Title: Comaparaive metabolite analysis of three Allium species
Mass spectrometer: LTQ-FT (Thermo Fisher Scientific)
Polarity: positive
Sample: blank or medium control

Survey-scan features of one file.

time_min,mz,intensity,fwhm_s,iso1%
33.63,315.089,2.5e4,59,-
33.63,380.036,1.8e4,38,-
33.63,389.117,1.4e4,38,-
33.63,810.845,1.1e4,18,-
33.66,223.015,2.2e4,148,-
33.69,667.175,1.9e4,16,-
33.75,223.064,5.9e4,20,-
33.75,249.206,2.9e4,58,-
33.75,536.049,1.5e4,40,-
33.78,182.985,1.2e4,18,-
33.81,236.184,5.2e4,40,-
33.84,142.098,3.0e4,26,-
33.84,347.085,1.9e4,50,-
33.84,610.068,1.8e4,22,-
33.84,391.284,1.6e4,22,-
33.87,481.156,1.6e4,38,-
33.87,318.089,1.4e4,50,-
33.90,243.071,5.6e4,33,-
33.93,541.281,3.0e4,20,-
33.93,269.813,2.0e4,39,-
33.96,382.029,1.7e4,7,-
33.99,264.090,5.3e4,17,-
34.02,389.104,1.3e4,18,-
34.05,1132.737,1.7e4,15,-
34.09,558.585,4.1e4,11,-
34.12,242.074,4.0e4,9,-
34.12,609.240,1.2e4,15,-
34.18,579.118,1.3e4,33,-
34.18,381.018,1.1e4,9,-
34.21,810.433,5.5e4,248,39
34.21,236.184,4.5e4,9,-
34.21,282.096,1.3e4,65,-
34.24,376.042,4.8e4,50,-
34.24,609.069,3.5e4,65,-
34.24,578.311,2.3e4,67,-
34.24,378.029,1.7e4,50,-
34.24,563.055,1.4e4,35,-
34.27,376.032,2.5e4,30,-
34.30,382.028,1.7e4,30,-
34.33,1124.680,1.8e4,21,-
34.33,1120.726,1.7e4,44,-
34.33,554.186,1.0e4,15,-
34.36,541.280,2.2e4,32,-
34.36,359.745,2.2e4,17,-
34.36,215.848,2.0e4,32,-
34.39,142.097,3.2e4,22,-
34.39,269.811,2.0e4,13,-
34.42,315.089,2.6e4,21,-
34.42,317.094,1.3e4,19,-
34.42,810.845,1.2e4,39,-
34.46,1103.702,1.9e4,24,-
34.49,264.091,6.4e4,17,-
34.49,818.914,1.5e4,18,-
34.55,539.146,2.5e4,58,-
34.55,538.148,2.3e4,30,-
34.55,470.357,2.2e4,181,-
34.55,481.157,1.7e4,32,-
34.55,641.269,1.3e4,15,-
34.58,142.097,3.1e4,28,-
34.61,539.621,2.2e4,81,-
34.61,578.812,1.4e4,22,-
34.61,612.290,9.7e3,19,-
34.64,266.232,3.4e4,52,-
34.64,265.090,1.5e4,23,-
34.64,463.138,9.8e3,15,-
34.70,638.606,1.4e4,19,-
34.74,382.029,1.9e4,21,-
34.77,818.412,1.9e4,47,-
34.77,1132.736,1.5e4,19,-
34.80,243.071,5.6e4,7,-
34.80,465.127,3.2e4,78,-
34.83,811.877,9.7e3,13,-
34.86,228.196,2.7e4,17,-
34.86,1103.701,2.3e4,48,-
34.89,505.099,3.5e4,91,-
34.89,359.749,2.5e4,37,-
34.89,541.281,2.2e4,22,-
34.89,382.028,1.7e4,20,-
34.92,315.089,2.4e4,26,-
34.92,628.207,2.1e4,39,-
34.92,389.116,2.0e4,26,-
34.92,222.016,1.6e4,26,-
34.92,316.085,1.0e4,17,-
34.95,609.319,1.1e4,13,-
34.99,558.920,3.8e4,94,-
34.99,1132.736,2.1e4,22,-
35.02,538.148,2.8e4,19,-
35.02,283.104,1.9e4,15,-
35.05,481.141,1.6e4,30,-
35.05,282.097,1.2e4,57,-
35.08,376.042,4.6e4,78,-
35.08,534.060,1.1e4,15,-
35.08,630.201,9.9e3,15,-
35.08,227.983,9.4e3,20,-
35.11,317.096,1.4e4,20,-
35.11,225.015,1.0e4,15,-
35.11,685.187,9.3e3,13,-
35.14,242.074,5.6e4,122,-
35.14,1120.729,2.2e4,72,-
35.14,463.121,1.0e4,37,-
35.17,283.100,4.1e4,46,-
35.17,1133.741,1.5e4,17,-
35.20,297.082,2.9e4,48,-
35.20,308.000,2.2e4,44,-
35.20,381.018,1.2e4,24,-
35.20,610.259,1.1e4,26,-
35.20,391.114,1.0e4,11,-
35.23,241.077,4.3e4,7,-
35.23,489.036,3.8e4,106,-
35.23,142.097,2.8e4,33,-
35.26,536.049,1.5e4,22,-
35.29,682.090,3.8e4,133,-
35.29,539.627,1.8e4,18,-
35.32,269.812,2.1e4,22,-
35.32,376.051,9.3e3,13,-
35.36,315.089,2.8e4,35,-
35.36,812.420,2.2e4,20,-
35.36,810.950,2.2e4,95,-
35.39,540.947,2.8e4,17,-
35.39,376.032,2.1e4,131,-
35.39,568.191,1.5e4,13,-
35.39,380.036,1.5e4,56,-
35.39,243.073,1.2e4,30,-
35.42,377.041,5.7e4,41,-
35.42,316.087,1.2e4,30,-
35.45,609.070,3.4e4,63,-
35.45,382.029,2.1e4,29,-
35.45,810.343,1.8e4,41,-
35.45,463.137,1.8e4,13,-
35.45,347.085,1.7e4,48,-
35.45,464.135,1.5e4,30,-
35.48,243.071,6.3e4,37,-
35.48,505.099,2.2e4,46,-
35.48,612.289,1.7e4,24,-
35.51,610.068,2.3e4,41,-
35.51,182.985,1.7e4,19,-
35.51,609.310,1.7e4,106,-
35.51,389.103,1.3e4,22,-
35.54,810.845,1.6e4,15,-
35.57,359.751,2.2e4,26,-
35.57,269.813,1.9e4,41,-
35.60,265.090,1.5e4,33,-
35.63,223.015,2.5e4,26,-
35.63,241.071,2.4e4,39,-
35.63,309.997,2.2e4,26,-
35.63,382.029,2.0e4,28,-
35.63,579.118,1.9e4,42,-
35.63,609.241,1.5e4,99,-
35.63,613.175,1.3e4,20,-
35.66,264.091,6.4e4,19,-
35.66,236.184,5.0e4,19,-
35.66,284.098,2.4e4,144,-
35.66,269.809,1.8e4,15,-
35.66,419.441,1.7e4,15,-
35.66,463.117,1.1e4,13,-
35.70,142.097,2.6e4,28,-
35.70,481.156,1.9e4,17,-
35.73,264.090,5.9e4,13,-
35.73,415.017,3.5e4,139,-
35.73,1118.684,2.3e4,13,-
35.73,539.616,2.0e4,30,-
35.73,389.105,1.7e4,17,-
35.73,378.028,1.5e4,13,-
35.76,315.089,3.1e4,31,-
35.79,490.036,1.6e4,20,-
35.85,610.261,1.4e4,35,-
35.88,519.138,2.5e4,82,-
35.91,465.127,3.0e4,78,-
35.91,419.190,1.6e4,22,-
35.94,380.036,1.5e4,24,-
35.97,316.097,4.7e4,11,-
35.97,338.109,1.7e4,44,-
36.00,810.933,4.5e4,496,-
36.00,1124.681,2.2e4,9,-
36.00,1132.737,2.1e4,53,102
36.03,378.029,1.8e4,31,-
36.03,818.412,1.6e4,24,-
36.06,282.101,2.9e4,7,-
36.09,389.116,2.2e4,59,-
36.13,409.031,2.8e4,66,-
36.13,539.623,2.1e4,48,-
36.16,540.947,5.8e4,47,-
36.16,378.025,2.7e4,71,-
36.16,482.153,1.8e4,51,-
36.16,537.157,1.2e4,15,-
36.19,628.207,2.2e4,35,-
36.19,578.812,2.2e4,17,-
36.22,594.157,2.2e4,27,-
36.22,227.983,1.6e4,18,-
36.22,641.269,1.5e4,26,-
36.25,756.108,1.7e4,44,-
36.25,264.090,1.7e4,27,-
36.25,224.186,1.5e4,27,-
36.25,1102.665,1.4e4,15,-
36.28,613.165,3.6e4,58,-
36.28,236.164,2.1e4,36,-
36.31,315.089,3.0e4,15,-
36.31,629.203,1.5e4,24,-
36.31,316.086,1.3e4,17,-
36.34,241.075,5.6e4,11,-
36.34,249.206,4.2e4,14,-
36.34,559.254,1.6e4,13,-
36.34,378.043,1.5e4,42,-
36.34,463.137,1.3e4,11,-
36.37,415.018,2.5e4,20,-
36.41,480.157,6.0e4,153,29
36.41,642.210,3.9e4,47,-
36.41,376.046,1.5e4,20,-
36.41,280.248,1.3e4,14,-
36.44,315.098,2.0e4,96,-
36.44,667.176,1.8e4,70,-
36.44,223.015,1.4e4,15,-
36.44,563.054,1.4e4,12,-
36.46,382.029,2.0e4,31,-
36.49,223.064,1.6e4,20,-
36.49,267.236,1.2e4,9,-
36.52,406.138,2.0e4,22,-
36.55,391.109,3.5e4,12,-
36.63,532.124,5.2e4,13,-
36.63,857.166,4.7e4,12,-
36.63,142.097,3.5e4,20,-
36.66,1123.675,5.6e4,15,79
36.66,861.315,3.1e4,10,-
36.68,811.377,2.3e4,32,-
36.71,657.664,6.4e4,8,-
36.71,394.037,5.8e4,18,-
36.71,376.032,2.2e4,20,-
36.74,435.063,5.4e4,18,-
36.80,236.184,5.7e4,17,-
36.80,315.089,3.0e4,23,-
36.82,142.097,2.5e4,12,-
36.88,315.096,6.1e4,252,-
36.88,380.022,1.3e4,19,-
36.88,389.101,1.1e4,12,-
36.88,315.081,1.1e4,13,-
36.88,236.178,1.0e4,15,-
36.90,349.131,3.1e4,15,-
36.90,294.264,2.7e4,20,-
36.90,271.188,2.3e4,12,-
36.90,470.357,1.9e4,19,-
36.93,280.248,5.4e4,17,-
36.93,812.417,2.7e4,15,-
36.99,241.074,3.9e4,26,-
36.99,315.089,3.3e4,24,-
36.99,537.158,1.7e4,21,-
36.99,610.259,1.2e4,17,-
37.02,389.105,1.9e4,26,-
37.08,215.849,2.2e4,16,-
37.08,236.164,1.3e4,16,-
37.11,512.273,2.5e4,21,-
37.11,316.088,1.4e4,23,-
37.13,540.938,1.7e4,23,-
37.16,359.749,2.1e4,18,-
37.16,612.175,1.7e4,14,-
37.16,223.015,1.7e4,14,-
37.19,282.101,2.7e4,49,-
37.19,558.920,2.7e4,49,-
37.19,142.097,2.3e4,23,-
37.19,264.090,2.2e4,52,-
37.19,818.412,1.9e4,28,-
37.19,318.093,1.1e4,14,-
37.25,389.116,2.3e4,25,-
37.25,563.055,1.5e4,19,-
37.28,253.086,4.8e4,13,-
37.28,338.109,1.5e4,34,-
37.31,630.201,1.7e4,46,-
37.31,555.182,1.4e4,9,-
37.31,490.036,9.2e3,14,-
37.37,541.281,3.3e4,16,-
37.37,409.031,2.9e4,53,-
37.37,241.074,2.8e4,40,-
37.37,378.029,1.4e4,14,-
37.37,223.015,1.0e4,22,-
37.40,297.082,3.2e4,74,-
37.40,215.848,1.3e4,13,-
37.40,316.087,1.2e4,31,-
37.43,269.813,1.6e4,23,-
37.46,315.089,3.4e4,24,-
37.46,227.983,1.6e4,13,-
37.49,376.042,4.8e4,18,-
37.49,142.097,2.8e4,18,-
37.55,628.206,2.3e4,33,-
37.58,236.184,5.6e4,22,-
37.61,1119.727,5.2e4,386,-
37.61,558.585,3.3e4,29,-
37.61,643.209,1.8e4,48,-
37.61,810.343,1.7e4,56,-
37.61,538.156,1.1e4,34,-
37.61,811.453,1.1e4,40,-
37.64,415.018,2.5e4,91,-
37.64,539.615,2.2e4,44,-
37.64,389.104,1.7e4,42,-
37.64,613.174,1.2e4,53,-
37.67,142.097,2.6e4,9,-
37.67,463.116,1.2e4,33,-
37.67,389.101,1.0e4,13,-
37.70,578.311,2.5e4,29,-
37.73,391.284,1.7e4,56,-
37.73,215.849,1.5e4,22,-
37.73,463.138,1.5e4,41,-
37.76,269.810,2.1e4,73,-
37.76,269.813,1.7e4,25,-
37.76,811.387,1.4e4,31,-
37.79,539.615,2.6e4,40,-
37.79,198.185,1.0e4,31,-
37.82,665.087,2.4e4,49,-
37.82,142.097,2.1e4,9,-
37.82,483.050,1.8e4,13,-
37.82,343.266,1.6e4,14,-
37.82,777.232,1.4e4,14,-
37.82,683.089,1.2e4,16,-
37.82,317.095,1.0e4,18,-
37.85,359.749,1.8e4,18,-
37.91,1495.671,3.0e4,43,-
37.91,611.179,1.4e4,52,-
37.94,376.042,5.0e4,13,24
37.94,409.031,3.0e4,22,-
37.94,179.875,1.8e4,11,-
37.94,142.097,1.6e4,9,-
37.94,540.602,1.3e4,13,-
37.97,610.294,4.2e4,553,-
37.97,489.036,3.2e4,71,-
37.97,224.013,9.6e3,18,-
38.00,554.185,1.6e4,56,-
38.03,249.206,4.3e4,38,-
38.03,539.628,1.9e4,23,-
38.03,378.029,1.8e4,42,-
38.06,241.074,2.8e4,45,-
38.06,315.081,1.2e4,59,-
38.09,512.273,3.1e4,45,-
38.09,378.028,2.1e4,18,-
38.09,264.090,1.8e4,18,-
38.09,316.087,1.1e4,20,-
38.12,810.374,4.3e4,134,-
38.12,810.934,3.9e4,22,73
38.12,236.164,2.1e4,54,-
38.12,463.137,1.3e4,11,-
38.15,406.138,2.1e4,61,-
38.15,609.240,1.7e4,78,-
38.15,811.389,1.3e4,14,-
38.15,378.020,9.5e3,22,-
38.18,558.920,3.2e4,31,-
38.18,643.208,1.6e4,7,-
38.21,628.207,2.5e4,29,-
38.21,1101.661,1.5e4,11,-
38.24,555.182,1.4e4,16,-
38.24,537.165,9.0e3,18,-
38.27,465.127,4.2e4,27,-
38.27,376.032,2.8e4,59,-
38.27,818.411,2.0e4,14,-
38.27,419.191,1.7e4,13,-
38.30,315.089,3.9e4,54,-
38.30,389.106,2.0e4,20,-
38.30,316.088,1.5e4,29,-
38.30,343.266,1.3e4,27,-
38.33,249.207,2.6e4,12,-
38.33,537.158,1.4e4,25,-
38.33,612.177,1.2e4,12,-
38.36,488.039,1.1e4,23,-
38.39,315.096,6.5e4,12,-
38.39,1120.729,2.3e4,22,-
38.39,1101.733,1.1e4,18,-
38.42,1118.688,1.9e4,22,-
38.42,810.343,1.7e4,11,-
38.42,641.270,1.4e4,29,-
38.45,269.809,2.0e4,22,-
38.45,702.199,1.2e4,29,-
38.45,810.467,1.2e4,13,-
38.48,630.201,2.1e4,45,-
38.51,142.098,2.2e4,40,-
38.51,613.174,1.8e4,13,-
38.51,568.191,1.6e4,23,-
38.51,378.043,1.1e4,18,-
38.54,512.273,4.0e4,65,-
38.54,223.015,1.8e4,65,-
38.63,235.183,3.6e4,11,-
38.63,539.146,1.9e4,35,-
38.66,415.018,2.6e4,31,-
38.66,628.172,1.2e4,24,-
38.66,316.088,1.1e4,11,-
38.69,249.206,4.0e4,16,-
38.69,389.104,1.9e4,38,-
38.69,741.195,1.9e4,24,-
38.69,683.089,1.2e4,36,-
38.72,463.118,1.7e4,13,-
38.72,391.284,1.3e4,20,-
38.72,380.022,1.1e4,60,-
38.75,241.074,2.4e4,52,-
38.75,264.090,2.3e4,51,-
38.78,541.281,2.8e4,103,-
38.78,568.192,1.7e4,9,-
38.78,223.064,1.1e4,9,-
38.81,266.233,3.9e4,137,-
38.81,613.154,1.2e4,20,-
38.84,539.607,1.9e4,42,-
38.84,315.081,1.5e4,18,-
38.84,198.185,1.4e4,31,-
38.84,607.265,1.3e4,11,-
38.84,1101.734,9.2e3,16,-
38.88,1118.759,1.1e4,13,-
